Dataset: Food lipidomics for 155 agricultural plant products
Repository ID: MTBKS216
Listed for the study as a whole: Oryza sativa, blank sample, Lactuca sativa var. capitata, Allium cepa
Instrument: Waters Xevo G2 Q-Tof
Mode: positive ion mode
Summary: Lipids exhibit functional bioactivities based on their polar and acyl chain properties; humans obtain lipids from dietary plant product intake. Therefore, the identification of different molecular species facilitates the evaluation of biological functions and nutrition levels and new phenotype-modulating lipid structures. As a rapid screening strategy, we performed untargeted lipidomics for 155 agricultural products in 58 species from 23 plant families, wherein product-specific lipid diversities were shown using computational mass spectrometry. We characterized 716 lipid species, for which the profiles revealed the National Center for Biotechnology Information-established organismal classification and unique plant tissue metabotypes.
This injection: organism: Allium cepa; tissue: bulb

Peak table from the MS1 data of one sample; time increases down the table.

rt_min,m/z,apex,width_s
5.46,785.581,7.9e2,4
5.46,652.579,7.6e2,2
5.46,666.601,5.0e2,3
5.46,671.455,3.7e2,4
5.47,578.524,8.0e2,3
5.48,787.579,7.6e2,6
5.48,710.467,7.4e2,8
5.48,680.610,7.3e2,6
5.48,679.601,6.1e2,5
5.48,118.091,3.6e2,6
5.49,624.219,3.9e2,2
5.49,654.604,3.6e2,4
5.49,872.629,3.5e2,3
5.49,709.615,3.3e2,4
5.49,726.620,3.3e2,4
5.49,693.458,3.1e2,2
5.49,708.623,2.8e2,3
5.50,1003.740,5.3e2,7
5.50,894.515,3.9e2,4
5.51,847.618,7.1e2,6
5.51,190.961,6.9e2,3
5.51,858.606,6.3e2,2
5.51,652.600,4.1e2,7
5.51,816.639,3.4e2,5
5.51,712.485,7.0e2,13
5.51,859.706,6.9e2,3
5.51,1020.774,3.6e2,7
5.51,710.479,6.0e2,9
5.51,170.133,6.0e2,4
5.51,783.560,5.8e2,2
5.51,171.150,3.8e2,6
5.51,868.609,3.7e2,3
5.51,709.629,3.2e2,3
5.52,858.623,8.4e2,5
5.52,712.476,8.4e2,3
5.52,1032.765,6.5e2,2
5.52,188.964,5.8e2,8
5.52,573.493,4.2e2,4
5.52,694.614,3.6e2,4
5.52,695.464,2.8e2,3
5.52,392.282,5.5e2,2
5.52,604.541,5.4e2,5
5.52,826.636,3.9e2,3
5.53,644.513,6.1e2,2
5.53,545.457,5.8e2,4
5.53,783.574,5.8e2,6
5.53,279.156,3.6e2,2
5.53,893.501,3.4e2,2
5.53,338.346,3.1e2,2
5.54,690.494,7.2e2,1
5.54,759.566,6.7e2,8
5.54,822.595,4.0e2,4
5.54,190.958,7.0e2,8
5.54,859.611,4.7e2,4
5.54,712.500,4.7e2,7
5.54,652.574,3.5e2,4
5.54,844.669,3.0e2,2
5.55,845.620,5.6e2,3
5.55,149.939,3.8e2,2
5.55,814.645,3.4e2,3
5.55,693.449,8.0e2,2
5.55,872.619,4.9e2,4
5.55,859.646,4.8e2,2
5.55,1019.780,4.0e2,3
5.55,1038.715,3.6e2,3
5.55,816.640,3.4e2,2
5.56,892.520,5.4e2,4
5.56,790.633,4.2e2,1
5.56,207.163,3.9e2,1
5.57,664.603,8.8e2,2
5.57,689.494,6.2e2,7
5.57,870.619,3.9e2,3
5.57,147.930,7.8e2,6
5.57,714.520,3.6e2,3
5.57,830.686,5.2e2,1
5.57,788.626,3.6e2,2
5.57,892.556,3.1e2,1
5.58,785.567,7.9e2,3
5.58,847.623,7.6e2,1
5.58,1025.708,7.5e2,3
5.58,392.289,5.9e2,2
5.58,129.104,5.4e2,3
5.58,171.152,5.2e2,2
5.59,690.496,8.2e2,4
5.59,787.609,7.3e2,6
5.59,893.551,5.9e2,5
5.59,873.641,4.3e2,2
5.59,1025.733,3.9e2,2
5.59,714.500,3.8e2,3
5.59,812.640,3.0e2,2
5.59,844.608,9.2e2,6
5.59,642.613,3.6e2,2
5.59,705.608,3.1e2,2
5.60,595.602,6.5e2,4
5.60,391.269,5.8e2,2
5.60,574.496,4.1e2,2
5.60,790.647,3.1e2,3
5.60,815.633,2.8e2,5
5.60,842.653,8.3e2,2
5.60,858.621,5.7e2,3
5.60,392.294,4.3e2,2
5.60,892.537,4.0e2,3
5.60,810.682,3.7e2,3
5.60,669.534,3.4e2,4
5.60,652.670,2.9e2,2
5.60,1020.752,6.3e2,5
5.60,859.631,5.7e2,3
5.60,916.587,3.9e2,2
5.60,699.683,2.8e2,3
5.61,1022.758,4.7e2,2
5.61,785.585,8.5e2,3
5.61,691.499,3.0e2,3
5.62,190.962,8.2e2,4
5.62,873.626,7.9e2,1
5.62,842.673,7.2e2,3
5.62,847.638,5.4e2,3
5.62,671.468,4.2e2,2
5.62,834.618,2.8e2,2
5.62,872.641,9.7e2,3
5.62,859.640,9.0e2,3
5.62,626.579,7.1e2,2
5.62,782.585,5.1e2,2
5.62,648.631,3.8e2,1
5.62,338.348,3.6e2,4
5.62,1021.766,3.6e2,1
5.63,653.645,4.2e2,2
5.63,690.524,3.6e2,2
5.63,188.960,7.7e2,10
5.63,785.601,6.9e2,2
5.63,1026.718,3.5e2,5
5.63,714.479,3.2e2,2
5.64,129.103,4.0e2,2
5.64,892.524,3.6e2,2
5.64,787.609,3.4e2,1
5.64,118.090,3.0e2,2
5.64,690.505,7.2e2,3
5.64,714.517,3.4e2,4
5.65,125.109,3.5e2,2
5.65,207.165,3.2e2,3
5.65,814.626,3.0e2,3
5.65,916.570,6.9e2,4
5.65,717.453,4.1e2,2
5.65,845.605,3.5e2,3
5.65,130.052,3.1e2,3
5.66,894.547,6.7e2,4
5.66,338.342,6.3e2,4
5.66,664.598,4.2e2,2
5.66,716.507,3.7e2,2
5.66,392.284,4.7e2,4
5.66,684.590,3.5e2,2
5.66,895.604,2.8e2,2
5.67,787.602,7.2e2,2
5.67,715.517,2.8e2,2
5.67,995.772,7.9e2,3
5.67,816.650,4.9e2,2
5.67,861.626,4.6e2,1
5.67,241.201,2.8e2,2
5.67,690.494,5.8e2,2
5.67,844.598,5.2e2,3
5.68,856.698,5.3e2,3
5.68,653.633,5.5e2,1
5.68,713.494,5.5e2,2
5.68,684.607,5.4e2,1
5.68,759.580,5.1e2,2
5.68,917.563,4.6e2,3
5.69,710.474,6.8e2,6
5.69,814.651,4.5e2,2
5.69,844.666,4.0e2,2
5.69,209.085,2.9e2,5
5.70,1000.732,3.7e2,4
5.70,171.149,3.4e2,2
5.70,780.554,2.8e2,3
5.70,785.576,6.3e2,3
5.70,894.553,4.6e2,2
5.70,129.105,4.1e2,2
5.71,787.590,8.8e2,2
5.71,843.647,8.8e2,3
5.71,683.604,6.8e2,2
5.71,859.632,6.6e2,2
5.71,895.688,5.7e2,3
5.71,710.621,4.2e2,2
5.71,761.585,6.9e2,11
5.71,711.483,4.9e2,2
5.72,690.473,5.0e2,3
5.72,996.759,3.6e2,2
5.72,129.070,3.1e2,1
5.72,862.660,2.9e2,1
5.72,846.634,9.3e2,5
5.72,894.718,5.7e2,2
5.72,710.670,5.6e2,3
5.72,845.691,3.5e2,1
5.72,575.504,3.2e2,4
5.72,980.732,2.8e2,3
5.73,858.607,8.4e2,2
5.73,671.447,5.0e2,3
5.73,788.585,4.8e2,2
5.73,826.636,4.6e2,3
5.73,693.450,5.4e2,3
5.73,709.608,3.9e2,3
5.73,967.773,3.5e2,2
5.73,916.544,2.9e2,2
5.73,1035.822,2.8e2,3
5.74,712.495,8.7e2,3
5.74,817.669,6.6e2,1
5.74,1062.836,6.5e2,3
5.74,1007.780,4.9e2,5
5.74,279.160,4.1e2,2
5.74,1036.808,3.9e2,6
5.74,1023.797,7.5e2,2
5.74,762.562,5.9e2,2
5.74,207.161,5.0e2,3
5.74,895.719,3.8e2,2
5.74,118.090,3.6e2,4
5.74,714.502,3.4e2,10
5.74,1042.742,3.4e2,2
5.74,756.551,4.4e2,2
5.74,716.530,3.9e2,1
5.74,573.468,2.8e2,3
5.74,718.529,2.8e2,1
5.75,689.487,8.4e2,2
5.75,787.603,5.4e2,7
5.76,1052.692,8.0e2,1
5.76,1112.661,5.2e2,3
5.76,826.626,4.4e2,3
5.76,695.445,3.4e2,2
5.76,816.647,8.1e2,2
5.76,761.597,7.7e2,3
5.76,1051.739,6.8e2,3
5.76,1046.803,4.6e2,3
5.76,874.634,3.3e2,4
5.76,672.487,2.8e2,2
5.77,966.746,5.5e2,4
5.77,683.600,3.9e2,3
5.77,614.572,3.6e2,3
5.77,894.718,3.5e2,4
5.77,967.763,3.3e2,3
5.77,762.579,6.1e2,3
5.77,167.036,4.7e2,6
5.77,171.105,3.8e2,1
5.78,848.627,4.1e2,2
5.78,967.747,6.1e2,3
5.78,785.326,4.4e2,2
5.78,859.645,4.1e2,2
5.78,887.566,7.8e2,3
5.78,1027.745,7.6e2,3
5.78,689.495,6.5e2,6
5.78,1063.816,4.7e2,2
5.78,683.580,3.7e2,2
5.78,601.516,3.4e2,4
5.78,716.512,2.9e2,2
5.78,338.338,2.8e2,2
5.79,860.633,7.2e2,4
5.79,170.135,6.1e2,2
5.79,783.567,5.3e2,2
5.79,573.486,4.3e2,2
5.79,118.087,4.1e2,6
5.79,710.474,6.9e2,5
5.79,893.534,3.9e2,5
5.80,816.662,4.3e2,4
5.80,894.573,4.3e2,2
5.80,715.441,4.0e2,2
5.80,167.033,3.5e2,4
5.80,895.529,3.2e2,2
5.80,1023.773,3.0e2,2
5.81,671.462,5.6e2,3
5.81,683.588,3.3e2,9
5.81,1026.764,8.6e2,3
5.81,887.544,4.9e2,1
5.81,1026.725,6.1e2,2
5.81,1006.761,5.6e2,2
5.81,816.610,4.5e2,2
5.81,427.378,3.0e2,2
5.81,848.631,2.9e2,2
5.81,870.632,2.8e2,2
5.82,692.651,4.4e2,4
5.82,859.616,3.9e2,2
5.82,129.104,3.9e2,15
5.82,1062.834,3.5e2,2
5.82,680.440,7.0e2,3
5.82,859.692,5.8e2,4
5.82,785.575,5.8e2,1
5.82,787.327,2.8e2,2
5.83,279.160,7.4e2,2
5.83,190.960,9.7e2,9
5.83,685.683,5.6e2,3
5.84,860.645,5.6e2,3
5.84,691.517,2.9e2,2
5.84,712.487,8.8e2,2
5.84,679.436,4.4e2,2
5.84,207.159,3.4e2,2
5.85,1004.778,9.4e2,2
5.85,690.503,6.7e2,6
5.85,887.586,4.8e2,2
5.85,787.595,3.5e2,2
5.85,761.591,6.2e2,3
5.85,874.630,5.4e2,1
5.85,887.558,3.3e2,2
5.85,805.673,8.6e2,4
5.85,804.680,7.5e2,5
5.85,846.645,5.4e2,1
5.85,993.779,4.5e2,2
5.85,716.508,4.0e2,2
5.85,992.792,3.1e2,3
5.86,1021.779,4.4e2,1
5.86,860.617,4.1e2,6
5.86,785.606,3.2e2,4
5.86,710.458,6.4e2,1
5.86,992.745,4.7e2,2
5.86,888.555,2.8e2,3
5.87,655.645,8.7e2,3
5.87,690.512,7.4e2,4
5.87,640.579,7.0e2,3
5.87,954.750,6.6e2,3
5.87,814.627,6.0e2,5
5.87,579.530,4.4e2,3
5.87,824.610,4.0e2,3
5.87,810.616,3.9e2,2
5.87,241.200,3.9e2,4
5.87,656.640,3.5e2,2
5.87,429.373,3.0e2,2
5.87,826.631,2.8e2,3
5.87,529.460,8.6e2,1
5.87,693.442,4.9e2,4
5.87,783.577,3.8e2,2
5.87,689.479,3.8e2,3
5.87,836.640,3.4e2,4
5.88,760.205,4.5e2,4
5.88,993.763,3.5e2,3
5.88,125.109,2.8e2,2
5.88,758.234,7.6e2,4
5.88,520.314,6.6e2,4
5.88,338.343,4.3e2,12
5.88,392.293,3.9e2,3
5.88,369.353,3.3e2,1
5.88,759.574,7.4e2,3
5.88,844.595,4.5e2,11
5.88,1004.734,3.9e2,3
5.88,858.612,3.7e2,2
5.89,842.665,7.9e2,9
5.89,392.282,4.5e2,4
5.89,786.601,9.1e2,11
5.89,761.601,7.8e2,3
5.89,640.587,5.9e2,3
5.89,954.734,5.8e2,4
5.89,899.741,3.6e2,2
5.89,788.614,3.2e2,4
5.89,688.616,2.9e2,4
5.90,870.701,4.8e2,7
5.90,898.750,3.9e2,8
5.91,782.544,5.0e2,6
5.91,971.768,2.7e2,3
5.92,847.621,7.7e2,5
5.92,877.630,7.5e2,5
5.92,836.687,5.8e2,3
5.93,859.738,7.5e2,5
5.93,854.709,7.0e2,8
5.93,878.621,4.4e2,4
5.93,714.501,4.0e2,8
5.93,693.452,3.6e2,4
5.93,847.646,3.1e2,7
5.93,199.168,3.1e2,5
5.93,1022.767,2.8e2,4
5.94,425.290,8.4e2,6
5.94,947.568,8.0e2,5
5.94,398.391,6.7e2,4
5.94,713.483,6.4e2,4
5.94,843.669,4.2e2,6
5.94,407.275,3.9e2,6
5.94,783.569,3.6e2,10
5.94,671.469,3.2e2,4
5.94,798.661,2.9e2,4
5.96,860.633,5.3e2,11
5.96,1039.846,4.7e2,6
5.96,845.683,4.5e2,3
5.96,207.161,4.5e2,10
5.96,782.592,4.3e2,6
5.97,710.469,7.9e2,8
5.97,913.724,3.6e2,6
5.98,1003.741,9.5e2,7
5.98,147.930,7.4e2,4
5.98,689.497,7.0e2,11
5.98,576.495,6.4e2,8
5.98,913.693,5.3e2,5
5.98,708.599,5.0e2,5
5.98,767.684,3.2e2,5
5.98,693.444,3.2e2,7
5.98,767.648,3.1e2,5
5.99,819.683,9.3e2,6
5.99,873.639,8.6e2,10
5.99,429.367,6.2e2,5
5.99,575.503,5.5e2,12
5.99,691.510,4.7e2,6
5.99,926.727,4.5e2,4
5.99,845.599,3.0e2,9
6.01,846.618,9.2e2,10
6.01,577.529,4.8e2,6
6.02,392.294,3.6e2,7
6.03,782.560,8.4e2,9
6.03,1044.738,7.0e2,4
6.03,1112.683,6.0e2,7
